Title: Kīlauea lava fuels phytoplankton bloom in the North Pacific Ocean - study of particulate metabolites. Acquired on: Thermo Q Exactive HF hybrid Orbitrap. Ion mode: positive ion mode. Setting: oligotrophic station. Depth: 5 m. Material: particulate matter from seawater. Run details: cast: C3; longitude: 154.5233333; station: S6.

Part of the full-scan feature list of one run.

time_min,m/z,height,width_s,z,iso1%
0.69,552.6048,1.7e6,2,-,-
0.69,494.6461,1.6e6,2,-,-
0.69,142.9005,1.6e6,2,-,-
0.69,594.6037,1.5e6,2,-,-
0.69,506.6267,1.5e6,2,-,-
0.69,328.7559,1.4e6,2,-,-
0.69,146.0297,1.4e6,15,-,-
0.69,332.7500,1.4e6,2,-,-
0.69,386.7144,1.4e6,2,-,-
0.69,277.8497,1.4e6,2,-,-
0.69,378.7288,1.3e6,2,-,-
0.69,668.5217,1.3e6,2,-,-
0.69,212.8388,1.2e6,2,-,-
0.69,504.6297,1.2e6,2,-,-
0.69,175.9489,1.2e6,2,-,-
0.69,544.6167,1.2e6,2,-,-
0.69,582.5779,1.2e6,1,-,-
0.69,652.5623,1.1e6,2,-,-
0.69,450.6644,1.1e6,2,-,-
0.69,662.5306,1.1e6,2,-,-
0.69,508.6237,1.1e6,2,-,-
0.69,474.6923,1.1e6,3,-,-
0.69,252.8366,1.0e6,2,-,-
0.69,722.4866,1.0e6,1,-,-
0.69,564.5856,1.0e6,2,-,-
0.69,392.7057,1.0e6,2,-,-
0.69,622.5440,9.9e5,1,-,-
0.69,214.8358,9.9e5,2,-,-
0.69,177.9460,9.5e5,2,-,-
0.69,654.5593,9.4e5,2,-,-
0.69,192.8810,9.3e5,2,-,-
0.69,566.5827,9.2e5,2,-,-
0.70,302.8134,4.7e6,3,1,10
0.70,498.6839,4.2e6,2,-,-
0.70,500.6809,4.2e6,2,-,-
0.70,360.7720,4.0e6,3,1,12
0.70,558.6396,3.4e6,2,-,-
0.70,300.8163,3.2e6,3,1,11
0.70,556.6426,2.9e6,2,-,-
0.70,418.7306,2.9e6,3,1,14
0.70,358.7749,2.5e6,3,-,-
0.70,616.5982,2.5e6,2,-,-
0.70,478.6865,2.3e6,2,-,-
0.70,98.9192,2.3e6,2,-,-
0.70,476.6894,2.2e6,2,-,-
0.70,536.6452,2.0e6,2,-,-
0.70,496.6868,1.9e6,2,-,-
0.70,560.6367,1.8e6,2,-,-
0.70,614.6012,1.7e6,2,-,-
0.70,534.6482,1.7e6,3,-,-
0.70,674.5568,1.5e6,2,-,-
0.70,618.5951,1.4e6,2,-,-
0.70,538.6423,1.4e6,2,-,-
0.70,416.7336,1.4e6,3,-,-
0.70,480.6836,1.4e6,2,-,-
0.70,422.7249,1.3e6,3,-,-
0.70,554.6454,1.2e6,2,-,-
0.70,672.5595,1.1e6,2,-,-
0.70,596.6008,1.1e6,2,-,-
0.70,364.7664,1.1e6,3,-,-
0.70,126.8953,1.1e6,2,-,-
0.70,124.8974,1.1e6,2,-,-
0.70,592.6067,1.1e6,2,-,-
0.70,676.5534,1.1e6,2,-,-
0.70,732.5151,1.1e6,2,-,-
0.70,734.5120,1.1e6,2,-,-
0.70,456.6993,1.0e6,2,-,-
0.70,186.8964,1.0e6,4,-,-
0.70,790.4738,9.6e5,1,-,-
0.70,206.8938,2.0e7,2,-,-
0.70,208.8908,1.2e7,2,-,-
0.70,264.8523,1.2e7,2,-,-
0.70,266.8493,1.2e7,2,-,-
0.70,324.8079,1.0e7,2,-,-
0.70,382.7666,8.8e6,2,-,-
0.70,322.8109,7.5e6,2,-,-
0.70,440.7253,6.2e6,2,-,-
0.70,384.7636,5.9e6,2,-,-
0.70,380.7695,5.8e6,2,-,-
0.70,442.7223,4.8e6,2,-,-
0.70,326.8050,4.6e6,2,-,-
0.70,268.8464,4.0e6,2,-,-
0.70,438.7282,3.2e6,2,-,-
0.70,244.8550,2.8e6,3,-,-
0.70,242.8579,2.6e6,3,-,-
0.70,428.7596,2.3e6,3,-,-
0.70,502.6780,2.1e6,2,-,-
0.70,444.7194,2.0e6,2,-,-
0.70,210.8878,1.9e6,2,-,-
0.70,430.7568,1.8e6,2,-,-
0.70,386.7607,1.7e6,2,-,-
0.70,222.8676,1.7e6,2,-,-
0.70,488.7153,1.7e6,2,-,-
0.70,626.6271,1.5e6,2,-,-
0.70,624.6301,1.5e6,2,-,-
0.70,398.7405,1.3e6,2,-,-
0.70,426.7626,1.3e6,3,-,-
0.70,184.8993,1.3e6,4,-,-
0.70,546.6741,1.3e6,2,-,-
0.70,544.6770,1.2e6,2,-,-
0.70,167.9672,1.2e6,4,-,-
0.70,340.7819,1.2e6,2,-,-
0.70,282.8233,1.2e6,2,-,-
0.70,604.6326,1.1e6,3,-,-
0.70,280.8262,1.1e6,2,-,-
0.70,246.8521,1.1e6,3,-,-
0.70,400.7377,1.0e6,2,-,-
0.70,570.6655,9.8e5,2,-,-
0.70,628.6241,9.7e5,2,-,-
0.70,328.8201,9.5e5,3,-,-
0.70,338.7848,9.5e5,2,-,-
0.70,328.8020,9.4e5,2,-,-
0.70,458.6964,8.9e5,2,-,-
0.70,484.7211,8.8e5,2,-,-
0.70,602.6355,8.6e5,3,-,-
0.71,216.9225,2.5e7,2,-,-
0.71,218.9196,7.7e6,2,-,-
0.71,392.7953,6.5e6,2,-,-
0.71,90.9771,6.3e6,2,-,-
0.71,390.7983,5.3e6,2,-,-
0.71,332.8397,5.0e6,2,-,-
0.71,334.8367,4.9e6,2,-,-
0.71,450.7541,4.5e6,2,-,-
0.71,274.8811,4.4e6,2,-,-
0.71,252.8866,3.5e6,2,-,-
0.71,158.9640,3.3e6,2,-,-
0.71,394.7926,3.2e6,2,-,-
0.71,312.8423,3.2e6,2,-,-
0.71,276.8782,3.0e6,2,-,-
0.71,508.7129,3.0e6,2,-,-
0.71,262.9155,2.9e6,2,-,-
0.71,452.7511,2.8e6,2,-,-
0.71,448.7570,2.7e6,2,-,-
0.71,400.8271,2.7e6,2,-,-
0.71,370.8010,2.7e6,2,-,-
0.71,342.8685,2.6e6,2,-,-
0.71,310.8452,2.5e6,3,-,-
0.71,510.7100,2.3e6,2,-,-
0.71,460.7828,2.3e6,2,-,-
0.71,148.9352,2.2e6,2,-,-
0.71,566.6715,2.2e6,2,-,-
0.71,568.6685,2.2e6,2,-,-
0.71,518.7417,2.0e6,2,-,-
0.71,368.8039,1.9e6,2,-,-
0.71,320.8741,1.8e6,2,-,-
0.71,458.7858,1.8e6,2,-,-
0.71,486.7183,1.8e6,2,-,-
0.71,576.7003,1.6e6,2,-,-
0.71,378.8327,1.6e6,2,-,-
0.71,506.7159,1.6e6,2,-,-
0.71,278.8930,1.5e6,2,-,-
0.71,336.8337,1.5e6,2,-,-
0.71,204.9569,1.5e6,2,-,-
0.71,496.7471,1.4e6,2,-,-
0.71,232.8965,1.4e6,2,-,-
0.71,322.8711,1.3e6,2,-,-
0.71,516.7447,1.3e6,2,-,-
0.71,520.7387,1.2e6,2,-,-
0.71,578.6973,1.2e6,2,-,-
0.71,636.6557,1.1e6,1,-,-
0.71,224.8646,1.1e6,2,-,-
0.71,684.5856,1.1e6,2,-,-
0.71,564.6743,1.1e6,2,-,-
0.71,326.8230,1.1e6,3,-,-
0.71,512.7070,1.0e6,2,-,-
0.71,462.7800,1.0e6,1,-,-
0.71,454.7482,1.0e6,2,-,-
0.71,634.6589,9.8e5,2,-,-
0.71,436.7914,9.6e5,2,-,-
0.71,498.7441,9.3e5,2,-,-
0.71,554.7059,9.1e5,2,-,-
0.71,528.7705,9.0e5,1,-,-
0.71,408.7694,8.8e5,2,-,-
0.71,694.6146,8.6e5,2,-,-
0.71,140.0681,4.0e7,2,1,5
0.71,156.0420,1.7e7,1,-,-
0.71,236.0714,4.5e6,6,1,11
0.71,226.9513,3.8e6,2,-,-
0.71,247.1651,2.8e6,2,-,-
0.71,402.8243,2.5e6,2,-,-
0.71,137.0630,1.5e6,2,-,-
0.71,380.8297,1.5e6,2,-,-
0.71,344.8656,1.5e6,2,-,-
0.71,438.7885,1.4e6,2,-,-
0.71,184.0943,1.4e6,2,-,-
0.71,284.9099,1.0e6,1,-,-
0.71,410.8559,9.5e5,1,-,-
0.71,194.9281,9.5e5,2,-,-
0.71,268.8642,8.7e5,2,-,-
0.72,135.0474,6.4e7,2,1,5
0.72,104.1073,4.8e7,2,1,6
0.72,154.0838,3.2e6,2,-,-
0.72,122.0714,1.2e6,1,-,-
0.72,132.1019,2.7e7,4,1,6
0.72,98.0580,1.3e7,2,-,-
0.72,269.1250,3.5e6,2,-,-
0.72,121.0683,2.8e6,2,-,-
0.73,236.1491,1.1e6,3,-,-
0.73,193.0529,1.1e6,2,-,-
0.73,193.1546,1.1e6,2,-,-
0.73,143.0484,9.2e5,12,-,-
0.73,151.1440,4.2e7,2,1,7
0.74,179.0735,9.8e6,3,1,7
0.74,162.1124,4.8e6,3,1,7
0.74,165.0579,1.7e6,3,-,-
0.74,145.0607,9.8e5,3,-,-
0.74,338.7962,9.5e5,9,-,-
0.74,118.0864,5.3e7,3,1,6
0.74,126.1365,2.7e6,2,-,-
0.74,143.0814,1.3e6,3,-,-
0.75,125.9864,5.2e6,167,-,-
0.75,164.9204,8.4e6,11,-,-
0.75,222.8790,2.4e6,10,-,-
0.75,179.0046,2.1e6,2,-,-
0.75,280.8376,1.6e6,10,-,-
0.75,147.0473,1.3e6,3,-,-
0.75,134.0812,9.8e5,3,-,-
0.75,282.8346,9.7e5,9,-,-
0.76,146.1174,1.8e7,2,1,8
0.76,245.1131,1.5e6,3,-,-
0.76,353.0554,2.5e6,2,1,10
0.76,254.9866,1.3e6,9,-,-
0.76,244.9579,1.2e6,7,1,28
0.76,209.0841,9.3e5,3,-,-
0.77,94.0455,6.7e6,10,-,-
0.77,100.0247,4.3e6,20,1,12
0.77,143.9968,2.8e6,180,-,-
0.77,375.0374,1.8e6,2,-,-
0.77,95.0443,1.4e6,10,-,-
0.77,246.0971,1.1e6,1,-,-
0.77,397.0194,1.0e6,2,-,-
0.77,118.0351,9.3e5,22,-,-
0.77,123.0404,2.5e7,12,1,12
0.77,144.1018,1.1e7,3,1,7
0.77,141.0508,6.1e6,12,-,-
0.77,164.0667,4.2e6,11,1,12
0.77,152.0705,3.2e6,3,-,-
0.77,90.5264,1.5e6,235,-,-
0.77,94.5459,1.1e6,7,-,-
0.78,151.0614,2.3e6,5,-,-
0.78,138.0549,2.6e7,4,1,8
0.78,155.0814,1.2e7,4,1,7
0.78,158.1175,1.8e6,4,-,-
0.79,95.0495,1.1e6,4,-,-
0.79,141.0657,1.4e6,3,-,-
0.80,186.1124,9.1e5,6,-,-
0.80,201.1233,2.2e6,2,1,8
0.81,157.0971,3.8e6,4,1,6
0.81,206.1386,2.7e6,5,1,9
0.81,329.1342,1.6e6,3,1,15
0.81,169.0720,9.7e5,5,-,-
0.82,95.0495,1.2e6,2,-,-
0.83,170.1174,3.9e6,3,1,9
0.84,212.1392,5.8e6,2,1,10
0.84,176.1280,2.2e6,3,1,7
0.85,251.9398,8.9e5,10,1,13
0.85,160.1331,2.4e6,3,1,8
0.85,95.0495,1.4e6,2,-,-
0.86,142.9385,2.0e6,18,-,-
0.87,246.0971,1.9e6,2,1,8
0.87,112.0508,1.6e6,2,-,-
0.87,153.0737,2.3e7,2,1,6
0.87,171.0842,2.0e7,2,1,6
0.87,154.0771,1.9e6,2,-,-
0.87,172.0877,1.8e6,2,-,-
0.88,193.0893,1.2e7,2,1,8
0.88,166.0862,8.8e6,2,1,9
0.88,204.1230,5.0e6,2,1,8
0.88,133.0990,3.6e6,2,1,6
0.88,131.0703,2.6e6,2,-,-
0.88,95.0496,1.9e6,4,-,-
0.88,307.0832,1.2e6,2,2,21
0.88,172.1331,8.9e5,3,-,-
0.88,124.0395,5.1e6,2,1,6
0.88,158.1175,2.4e6,2,-,-
0.89,259.1289,9.6e6,2,1,11
0.89,132.1019,7.8e6,2,1,6
0.89,347.1449,2.9e6,2,1,16
0.89,271.1288,2.1e6,2,1,12
0.89,189.0757,1.5e6,2,-,-
0.89,204.0786,1.3e6,2,-,-
0.89,182.0673,1.0e6,2,-,-
0.89,182.1176,1.0e6,2,-,-
0.89,184.1332,9.0e5,2,-,-
0.89,130.0500,8.7e5,1,-,-
0.89,329.1343,6.3e6,2,1,16
0.89,245.0987,2.5e6,2,2,19
0.89,139.0502,2.2e6,2,-,-
0.89,194.1288,2.0e6,2,1,10
0.90,136.0617,1.6e7,2,1,5
0.90,214.0645,3.5e6,2,1,7
0.90,189.0048,2.2e6,2,-,-
0.90,167.0228,1.8e6,2,-,-
0.90,204.0655,1.3e6,2,1,11
0.90,227.0814,1.1e6,2,1,7
0.90,288.1917,1.0e6,2,1,14
0.90,202.0325,9.4e5,2,-,-
0.90,186.0549,9.4e5,2,1,19
0.90,232.0604,9.3e5,2,1,10
0.91,152.0566,5.0e7,2,1,6
0.91,173.0784,1.3e7,2,1,7
0.91,174.0386,7.4e6,2,1,5
0.91,169.0356,2.8e6,2,-,-
0.91,151.0965,1.6e6,2,-,-
0.92,285.1445,4.6e6,2,1,14
0.94,123.0554,1.4e6,2,1,6
0.94,124.0413,1.8e6,12,1,6
0.97,180.1018,9.8e6,2,1,10
0.97,182.0812,4.5e6,2,1,9
0.97,95.0496,1.8e6,5,-,-
0.97,136.0757,1.4e6,2,1,8
0.97,165.0546,9.1e5,2,1,9
0.99,357.1657,1.5e6,3,1,19
1.00,218.1386,1.4e6,2,1,12
1.02,260.1129,4.5e6,2,1,12
1.02,121.0398,2.2e6,2,1,7
1.02,139.0502,1.4e6,2,1,6
1.02,100.1125,9.1e5,2,-,-
1.03,273.0892,1.2e6,3,1,12
1.03,268.1040,5.6e6,2,1,10
1.03,136.0618,1.4e6,3,-,-
1.05,217.1046,1.3e7,2,1,8
1.06,195.1228,2.1e6,2,1,8
1.06,137.0458,1.4e7,2,1,5
1.06,168.0516,3.0e6,2,1,5
1.06,172.9563,8.8e5,393,-,-
1.07,157.0835,1.9e6,3,1,6
1.10,164.0567,2.3e6,2,1,6
1.12,174.1365,2.5e6,2,1,8
1.12,128.1311,1.4e6,2,1,7
1.13,166.0863,6.8e6,3,1,10
1.13,120.0810,5.4e6,3,1,8
1.14,124.0413,1.2e6,30,-,-
1.16,285.1445,2.9e6,3,1,14
1.18,95.0496,2.0e6,10,-,-
1.20,182.0673,9.7e5,3,1,6
1.21,157.0835,5.4e6,2,1,6
1.21,135.1016,1.5e6,3,1,6
1.21,95.0496,2.1e6,5,-,-
1.27,194.1176,2.1e6,4,1,11
1.29,95.0496,2.0e6,2,-,-
1.31,261.1309,4.2e6,3,1,10
1.31,239.1489,2.4e6,3,1,12
1.31,100.0761,1.8e6,5,1,5
1.42,95.0496,1.8e6,1,-,-
1.48,95.0496,1.9e6,9,-,-
1.61,95.0496,1.8e6,2,-,-
1.61,114.0916,2.1e6,4,1,6
1.63,300.2016,2.3e6,3,1,13
1.63,305.1569,2.0e6,3,1,13
1.63,283.1750,1.5e6,3,1,12
1.67,158.9613,1.8e6,196,-,-
1.81,130.1591,1.4e6,3,1,8
1.83,95.0496,2.0e6,16,-,-
1.83,182.9851,1.2e6,469,-,-
1.93,191.0894,9.4e5,3,1,7
1.93,208.1160,9.4e5,3,1,7
1.95,205.0972,1.5e6,3,1,12
1.95,188.0706,1.4e6,3,1,12
1.99,199.9879,1.1e6,150,-,-
2.01,98.5125,9.8e5,213,-,-
2.03,113.9639,2.4e6,202,-,-
2.03,171.9929,9.9e5,328,-,-
2.05,149.0233,1.1e6,9,1,7
2.09,344.2279,3.4e6,3,1,15
2.36,148.1057,8.8e7,3,1,1
2.36,165.1324,1.6e7,3,1,4
2.36,149.1091,9.6e6,3,1,1
2.36,166.1357,1.7e6,3,1,4
2.36,120.0238,9.6e5,50,-,-
2.37,147.0995,6.7e6,3,-,-
2.37,95.0496,3.0e6,97,-,-
2.37,164.1262,9.9e5,3,-,-
2.38,214.0895,4.0e7,150,1,11
2.38,158.0270,2.1e6,151,-,-
2.38,141.0004,1.3e6,150,1,7
2.45,120.0238,1.0e6,4,-,-
2.52,120.0238,9.9e5,6,-,-
2.60,178.1338,6.2e6,6,1,10
2.67,120.0238,9.6e5,5,-,-
2.79,388.2540,2.4e6,5,1,16
2.79,120.0238,9.9e5,3,-,-
2.85,120.0238,9.8e5,2,-,-
2.91,120.0238,1.0e6,4,-,-
2.98,120.0238,9.3e5,2,-,-
3.04,120.0238,9.6e5,2,-,-
3.07,120.0238,9.1e5,3,-,-
3.15,120.0238,9.3e5,3,-,-
3.22,120.0238,9.1e5,5,-,-
3.31,120.0237,8.6e5,3,-,-
3.35,120.0238,8.7e5,3,-,-
3.51,199.9879,1.1e6,4,-,-
3.60,199.9879,1.1e6,3,-,-
3.63,432.2803,2.4e6,4,1,18
3.64,199.9879,1.1e6,2,-,-
3.66,199.9879,1.2e6,2,-,-
3.71,199.9879,1.2e6,4,-,-
3.80,199.9879,1.2e6,3,-,-
3.92,95.0496,1.2e6,3,-,-
3.93,170.1175,1.1e6,3,1,9
